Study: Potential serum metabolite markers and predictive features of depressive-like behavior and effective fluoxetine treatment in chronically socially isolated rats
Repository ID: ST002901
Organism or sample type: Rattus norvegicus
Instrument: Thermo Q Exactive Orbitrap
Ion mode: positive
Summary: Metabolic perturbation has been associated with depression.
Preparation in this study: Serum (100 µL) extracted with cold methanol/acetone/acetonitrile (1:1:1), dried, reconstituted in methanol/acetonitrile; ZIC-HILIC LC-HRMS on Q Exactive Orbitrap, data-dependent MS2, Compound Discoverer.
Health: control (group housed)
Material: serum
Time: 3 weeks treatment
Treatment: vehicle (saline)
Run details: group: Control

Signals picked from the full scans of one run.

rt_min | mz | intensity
28.00 | 83.0679 | 1.1e5
28.00 | 133.0632 | 3.2e4
28.05 | 83.0518 | 1.1e5
28.05 | 83.0802 | 7.3e4
28.11 | 118.0860 | 9.2e5
28.11 | 88.0391 | 6.3e5
28.11 | 130.0860 | 4.1e5
28.11 | 74.0599 | 1.5e5
28.11 | 80.0368 | 2.7e4
28.11 | 810.5962 | 2.2e4
28.11 | 105.0445 | 2.0e4
28.16 | 83.0685 | 1.3e5
28.16 | 81.0470 | 4.9e4
28.16 | 758.5658 | 4.7e4
28.16 | 106.0524 | 4.6e4
28.16 | 130.0496 | 2.7e4
28.16 | 165.9252 | 2.6e4
28.22 | 84.0805 | 7.4e5
28.22 | 83.0800 | 8.7e4
28.22 | 109.5213 | 2.2e4
28.28 | 118.0860 | 1.0e6
28.33 | 84.0572 | 8.2e5
28.33 | 105.1101 | 2.0e5
28.33 | 81.0473 | 4.9e4
28.33 | 67.0291 | 3.7e4
28.33 | 87.0997 | 2.2e4
28.33 | 187.1259 | 1.9e4
28.39 | 74.0963 | 5.6e5
28.39 | 100.0789 | 2.9e4
28.45 | 83.0576 | 7.5e5
28.50 | 84.0573 | 7.5e5
28.56 | 83.0408 | 7.0e4
28.61 | 124.0886 | 4.0e4
28.61 | 110.5216 | 4.0e4
28.61 | 786.5967 | 2.6e4
28.61 | 382.3304 | 2.3e4
28.61 | 83.1086 | 2.1e4
28.72 | 83.0797 | 5.6e4
28.72 | 131.5333 | 3.9e4
28.72 | 83.0101 | 2.1e4
